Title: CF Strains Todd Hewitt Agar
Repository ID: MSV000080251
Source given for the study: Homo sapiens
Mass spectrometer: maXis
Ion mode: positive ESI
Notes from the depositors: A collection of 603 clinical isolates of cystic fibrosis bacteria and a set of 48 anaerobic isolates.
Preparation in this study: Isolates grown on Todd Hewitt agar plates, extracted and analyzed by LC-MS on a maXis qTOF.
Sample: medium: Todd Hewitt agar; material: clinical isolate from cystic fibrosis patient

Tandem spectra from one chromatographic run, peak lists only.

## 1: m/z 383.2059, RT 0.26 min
[203.0998, 100]; [118.1150, 13]; [204.1052, 12]; [176.1052, 8]; [111.1032, 6]; [191.1234, 6]; [129.1333, 4]; [134.0538, 4]; [297.2207, 4]; [214.0618, 4]

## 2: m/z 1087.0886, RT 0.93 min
[922.0136, 100]; [923.0076, 23]; [166.0876, 22]; [924.0001, 10]; [403.1613, 9]; [430.1831, 6]; [879.3719, 6]; [120.0807, 5]; [923.1534, 4]

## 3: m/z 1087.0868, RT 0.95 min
[922.0110, 100]; [923.0093, 28]; [166.0858, 20]; [945.0049, 9]; [120.0808, 7]; [189.0790, 7]; [882.1674, 7]; [165.1065, 7]; [923.2027, 7]; [167.0909, 5]

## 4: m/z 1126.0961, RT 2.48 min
[205.0965, 100]; [188.0681, 78]; [203.0524, 37]; [205.1226, 28]; [921.9893, 21]; [206.1005, 19]; [202.1591, 16]; [825.7623, 14]; [560.1541, 14]; [922.7021, 13]

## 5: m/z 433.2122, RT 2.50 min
[188.0705, 100]; [146.0601, 29]; [205.0976, 23]; [159.0903, 22]; [204.0658, 14]; [139.1054, 12]; [110.0745, 11]; [152.0856, 11]; [187.0635, 11]; [229.1464, 10]

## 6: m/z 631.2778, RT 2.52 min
[263.1070, 100]; [631.2731, 49]; [244.1297, 35]; [351.1664, 26]; [199.1078, 18]; [286.1384, 17]; [205.0980, 17]; [264.1131, 16]; [374.1406, 15]; [387.2045, 14]

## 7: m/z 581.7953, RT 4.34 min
[581.7930, 100]; [532.2612, 24]; [229.1576, 24]; [171.1522, 23]; [580.2676, 22]; [410.2141, 21]; [523.2572, 15]; [532.7645, 14]; [482.7237, 14]; [464.2021, 14]

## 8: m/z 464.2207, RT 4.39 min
[407.6760, 100]; [408.1765, 45]; [464.2231, 34]; [333.1483, 17]; [215.1349, 16]; [241.0855, 15]; [358.1431, 15]; [127.0373, 14]; [183.1482, 13]; [408.6790, 13]

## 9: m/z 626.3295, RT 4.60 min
[383.2297, 100]; [229.1558, 88]; [463.2420, 30]; [183.1508, 29]; [120.0789, 24]; [201.1245, 23]; [136.0788, 23]; [326.2122, 23]; [361.1933, 21]; [155.0843, 21]

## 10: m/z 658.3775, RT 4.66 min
[245.1151, 100]; [583.3237, 57]; [344.1804, 56]; [602.8032, 44]; [474.7482, 41]; [475.2422, 40]; [241.1595, 31]; [584.3239, 29]; [342.1805, 27]; [255.1091, 25]

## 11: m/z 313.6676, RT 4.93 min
[273.1318, 100]; [206.0579, 27]; [178.0605, 18]; [301.1295, 16]; [239.0427, 14]; [188.0467, 13]; [117.0764, 12]; [235.1262, 12]; [233.0930, 12]; [160.0522, 11]

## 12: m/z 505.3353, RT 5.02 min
[505.3330, 100]; [359.2399, 17]; [295.1547, 17]; [191.0907, 15]; [254.1641, 14]; [181.1332, 13]; [116.0713, 13]; [184.9658, 13]; [449.9185, 13]; [233.0687, 13]

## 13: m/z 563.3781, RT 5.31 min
[563.3769, 100]; [244.1248, 20]; [472.9999, 14]; [258.9646, 13]; [288.9752, 12]; [296.2282, 12]; [120.0794, 12]; [356.9706, 12]; [397.9093, 12]; [516.9857, 12]

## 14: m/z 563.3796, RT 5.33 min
[563.3750, 100]; [294.1754, 10]; [167.0972, 9]; [314.9251, 9]; [229.1527, 9]; [187.1514, 9]; [149.0322, 8]; [189.9794, 8]; [214.1666, 8]; [418.8210, 8]

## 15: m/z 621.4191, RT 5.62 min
[621.4176, 100]; [428.9963, 16]; [113.1380, 15]; [361.1143, 15]; [502.5341, 14]; [312.9143, 14]; [288.9855, 14]; [310.9762, 13]; [125.0953, 13]; [302.2325, 13]

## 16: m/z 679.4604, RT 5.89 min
[679.4605, 100]; [537.4981, 16]; [611.8784, 15]; [137.0823, 15]; [613.7189, 15]; [423.0220, 14]; [353.0601, 13]; [309.2816, 13]; [633.9963, 13]; [174.0366, 12]

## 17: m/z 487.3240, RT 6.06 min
[487.3228, 100]; [445.2784, 21]; [312.9388, 16]; [226.0453, 16]; [323.9640, 16]; [136.0648, 15]; [159.0205, 15]; [195.1073, 13]; [154.9408, 13]; [123.1132, 13]

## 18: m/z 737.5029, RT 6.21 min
[737.4976, 100]; [437.1949, 47]; [438.1964, 25]; [439.2168, 22]; [360.1649, 16]; [456.3124, 13]; [701.2207, 13]; [231.1365, 13]; [223.0246, 12]; [247.0772, 12]

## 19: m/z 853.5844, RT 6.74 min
[853.5842, 100]; [600.1429, 12]; [635.9996, 11]; [281.1714, 10]; [729.9186, 10]; [47.0671, 10]; [587.6104, 10]; [833.0720, 10]; [278.9358, 10]; [326.1822, 10]

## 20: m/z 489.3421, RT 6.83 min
[489.3423, 100]; [393.6972, 16]; [149.0153, 14]; [323.0271, 14]; [196.2056, 11]; [240.9893, 11]; [277.9906, 10]; [333.9219, 10]; [130.9997, 10]; [184.0990, 10]

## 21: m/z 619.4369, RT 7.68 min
[619.4348, 100]; [427.2073, 14]; [269.0712, 13]; [412.8178, 13]; [211.2096, 12]; [393.9696, 11]; [100.9686, 11]; [413.2743, 11]; [260.9808, 10]; [557.3909, 10]

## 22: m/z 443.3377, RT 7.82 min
[443.3351, 100]; [102.0924, 16]; [132.0806, 12]; [441.2666, 12]; [158.9129, 12]; [123.0428, 12]; [214.0796, 12]; [298.7041, 12]; [171.8539, 11]; [176.1043, 11]

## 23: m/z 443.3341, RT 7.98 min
[443.3304, 100]; [184.0395, 17]; [147.1211, 16]; [182.0251, 13]; [176.0617, 13]; [124.0855, 12]; [112.9920, 12]; [378.0349, 12]; [412.7930, 11]; [242.9496, 11]

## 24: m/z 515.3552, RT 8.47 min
[515.3558, 100]; [363.1720, 26]; [307.1282, 19]; [459.3496, 14]; [237.1900, 13]; [217.0388, 13]; [308.2196, 13]; [448.1704, 13]; [469.3649, 12]; [89.0650, 12]

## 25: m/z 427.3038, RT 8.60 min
[425.2883, 100]; [427.2983, 55]; [103.0224, 10]; [369.2231, 10]; [123.1199, 10]; [224.2287, 10]; [176.0645, 10]; [103.0405, 9]; [401.3827, 9]; [344.0049, 9]

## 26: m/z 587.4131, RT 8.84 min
[587.4141, 100]; [585.3898, 19]; [130.1594, 16]; [123.0430, 15]; [317.1698, 15]; [278.1435, 14]; [196.1029, 14]; [216.1410, 13]; [463.2485, 12]; [585.6809, 12]

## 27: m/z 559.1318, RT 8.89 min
[559.1338, 100]; [358.0783, 14]; [200.1236, 10]; [113.0619, 8]; [355.0804, 8]; [432.3753, 8]; [150.9827, 7]; [225.0616, 7]; [269.2802, 7]; [180.8660, 7]

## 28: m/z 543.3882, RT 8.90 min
[543.3855, 100]; [362.1124, 14]; [238.9602, 13]; [257.2371, 13]; [175.0348, 13]; [268.9932, 13]; [113.0028, 13]; [364.3515, 13]; [135.0049, 12]; [165.9174, 12]

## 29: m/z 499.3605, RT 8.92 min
[499.3634, 100]; [345.1086, 14]; [176.0306, 12]; [283.2592, 12]; [371.1678, 11]; [346.7909, 11]; [285.2769, 11]; [285.8076, 11]; [301.2070, 10]; [480.4122, 10]

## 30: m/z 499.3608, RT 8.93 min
[499.3616, 100]; [184.8922, 11]; [366.8179, 10]; [496.5311, 10]; [241.1066, 9]; [435.0990, 9]; [389.2997, 9]; [175.0374, 9]; [242.8475, 9]; [140.0682, 9]

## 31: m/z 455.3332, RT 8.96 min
[455.3364, 100]; [384.9501, 23]; [226.2543, 20]; [123.0448, 19]; [244.1751, 19]; [441.4286, 18]; [369.1821, 15]; [287.2204, 15]; [331.1449, 15]; [149.0953, 15]

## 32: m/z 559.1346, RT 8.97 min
[301.2114, 100]; [302.2159, 24]; [559.1304, 9]; [301.1698, 5]; [230.0347, 5]; [301.2865, 5]; [87.0689, 5]; [300.1275, 5]; [557.3616, 5]; [107.0479, 5]

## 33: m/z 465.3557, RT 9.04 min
[465.3546, 100]; [353.2276, 17]; [238.2781, 7]; [463.1664, 7]; [208.1897, 6]; [429.3006, 6]; [354.2365, 6]; [415.3741, 6]; [460.2958, 6]; [241.0941, 6]

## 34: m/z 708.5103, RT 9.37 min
[551.3316, 100]; [607.3971, 81]; [664.4624, 47]; [663.4442, 34]; [552.3324, 34]; [495.2653, 33]; [608.3887, 31]; [563.5065, 24]; [663.3245, 22]; [566.5362, 20]

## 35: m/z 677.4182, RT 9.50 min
[607.3859, 100]; [551.3259, 59]; [663.4513, 55]; [495.2617, 40]; [673.6292, 19]; [664.4586, 17]; [542.3849, 16]; [640.4236, 16]; [495.3311, 15]; [485.9740, 15]

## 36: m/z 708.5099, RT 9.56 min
[607.3914, 100]; [551.3265, 68]; [608.3962, 56]; [663.4564, 48]; [664.4565, 39]; [495.2661, 37]; [552.3331, 35]; [609.3991, 11]; [665.4677, 10]; [664.5638, 10]

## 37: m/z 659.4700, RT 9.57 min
[495.2629, 100]; [659.4719, 82]; [551.3295, 73]; [607.3872, 47]; [439.2050, 31]; [496.2719, 20]; [107.9712, 15]; [436.8582, 15]; [250.1472, 14]; [517.3465, 14]

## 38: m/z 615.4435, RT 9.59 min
[615.4440, 100]; [284.8176, 10]; [285.8203, 9]; [395.9283, 8]; [572.9948, 8]; [440.3178, 8]; [100.0218, 8]; [399.3652, 7]; [543.0837, 7]; [221.1343, 7]

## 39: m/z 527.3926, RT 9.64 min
[527.3903, 100]; [112.9309, 7]; [287.8308, 7]; [196.9109, 7]; [471.5168, 6]; [469.3523, 6]; [243.1328, 6]; [381.3318, 6]; [219.0733, 6]; [387.9753, 6]

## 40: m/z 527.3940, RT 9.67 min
[527.3918, 100]; [86.0980, 12]; [269.0291, 12]; [333.1563, 11]; [414.2654, 11]; [292.8000, 10]; [301.2278, 10]; [287.9323, 10]; [227.1857, 10]; [312.2889, 10]

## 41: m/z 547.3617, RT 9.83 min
[157.0819, 100]; [413.2639, 85]; [414.2712, 44]; [301.1404, 31]; [545.3654, 22]; [156.9990, 19]; [158.0808, 16]; [97.0680, 14]; [416.8547, 14]; [310.3105, 14]

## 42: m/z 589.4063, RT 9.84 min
[199.1307, 100]; [200.1344, 34]; [413.2725, 31]; [430.4263, 15]; [157.1012, 13]; [284.9512, 13]; [118.9798, 13]; [285.8109, 12]; [199.0675, 12]; [304.1952, 12]

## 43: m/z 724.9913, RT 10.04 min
[200.1193, 100]; [87.0442, 76]; [685.4352, 71]; [203.1286, 57]; [233.1766, 46]; [175.1331, 41]; [261.1668, 41]; [319.2159, 40]; [579.5287, 38]; [686.4362, 37]

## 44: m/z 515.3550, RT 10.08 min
[513.4128, 100]; [515.3577, 76]; [363.7860, 24]; [184.8920, 17]; [373.7840, 15]; [177.9423, 14]; [408.7966, 14]; [55.9484, 13]; [345.1304, 13]; [242.8507, 12]

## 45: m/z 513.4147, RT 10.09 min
[513.4135, 100]; [511.3940, 12]; [115.9721, 9]; [469.3139, 8]; [477.3672, 8]; [511.3633, 8]; [473.2975, 8]; [235.1223, 7]; [350.8864, 7]; [504.7071, 7]

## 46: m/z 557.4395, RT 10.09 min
[557.4424, 100]; [269.9887, 9]; [123.1191, 8]; [243.9397, 8]; [443.2358, 7]; [406.2809, 7]; [411.9019, 7]; [454.3663, 6]; [554.1580, 6]; [294.9846, 6]

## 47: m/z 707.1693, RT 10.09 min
[707.1732, 100]; [373.1430, 24]; [355.0719, 19]; [607.3903, 19]; [372.0980, 17]; [426.7516, 17]; [137.1058, 17]; [363.0173, 16]; [551.3193, 16]; [663.4525, 16]

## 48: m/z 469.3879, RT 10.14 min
[469.3876, 100]; [238.9448, 5]; [105.0684, 5]; [317.1980, 4]; [97.1013, 4]; [162.0481, 4]; [307.2889, 4]; [270.2401, 4]; [425.4136, 4]; [118.9603, 4]

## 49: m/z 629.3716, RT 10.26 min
[629.3700, 100]; [348.7961, 16]; [86.1016, 14]; [625.3614, 14]; [625.8934, 14]; [90.9794, 13]; [217.8772, 13]; [544.3546, 13]; [357.1432, 13]; [432.2206, 13]

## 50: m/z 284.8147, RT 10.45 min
[186.0560, 100]; [175.0639, 93]; [187.0636, 42]; [188.0708, 35]; [146.0640, 31]; [147.0674, 23]; [200.1095, 19]; [189.0803, 17]; [176.0963, 14]; [202.0850, 13]

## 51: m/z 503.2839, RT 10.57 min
[503.2846, 100]; [184.8913, 36]; [457.2673, 25]; [465.3379, 17]; [280.9590, 16]; [501.2390, 16]; [176.0639, 16]; [400.2533, 16]; [501.3481, 15]; [125.0177, 15]

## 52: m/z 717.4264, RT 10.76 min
[577.5190, 100]; [669.4001, 68]; [702.4011, 42]; [578.5238, 34]; [703.4031, 34]; [717.4265, 29]; [498.2869, 26]; [239.2340, 24]; [670.4136, 20]; [95.0876, 17]

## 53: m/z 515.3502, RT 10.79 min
[176.0699, 100]; [470.3216, 88]; [469.3280, 82]; [513.4127, 78]; [411.2278, 77]; [162.0581, 71]; [469.3736, 65]; [210.0468, 62]; [175.0373, 61]; [318.7823, 59]

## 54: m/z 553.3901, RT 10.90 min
[313.1819, 100]; [553.3910, 54]; [550.6282, 33]; [314.1842, 28]; [551.6339, 17]; [263.1968, 10]; [226.9500, 8]; [175.0346, 8]; [315.1823, 8]; [216.9257, 8]

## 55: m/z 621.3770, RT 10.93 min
[313.1797, 100]; [619.3593, 79]; [553.3869, 48]; [554.3906, 19]; [619.4374, 16]; [619.4154, 14]; [316.0721, 13]; [190.9063, 13]; [515.3274, 12]; [544.7710, 12]

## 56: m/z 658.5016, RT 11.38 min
[658.5013, 100]; [656.4895, 51]; [544.3710, 21]; [545.3635, 19]; [546.3856, 16]; [90.9772, 15]; [225.0767, 13]; [167.0745, 12]; [210.1136, 12]; [226.1534, 12]

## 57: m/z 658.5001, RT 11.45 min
[658.5020, 100]; [546.3751, 16]; [175.0372, 12]; [216.9257, 11]; [547.3856, 10]; [225.0775, 9]; [176.0665, 8]; [226.9507, 7]; [644.4754, 7]; [161.0574, 7]

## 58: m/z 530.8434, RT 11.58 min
[226.9508, 100]; [158.9640, 29]; [135.0013, 25]; [90.9781, 16]; [421.7887, 14]; [175.9619, 14]; [243.8434, 14]; [385.0874, 13]; [227.9605, 13]; [302.9727, 13]

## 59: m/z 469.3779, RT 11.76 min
[469.3788, 100]; [178.0221, 54]; [467.7047, 52]; [149.0082, 50]; [273.2156, 45]; [268.9737, 44]; [330.9684, 43]; [427.2609, 43]; [218.0772, 38]; [280.6889, 38]

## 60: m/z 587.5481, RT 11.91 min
[587.5449, 100]; [216.9234, 25]; [226.9563, 22]; [459.3373, 21]; [162.0444, 19]; [299.0370, 15]; [303.1626, 15]; [352.9000, 15]; [474.3169, 15]; [178.9035, 14]
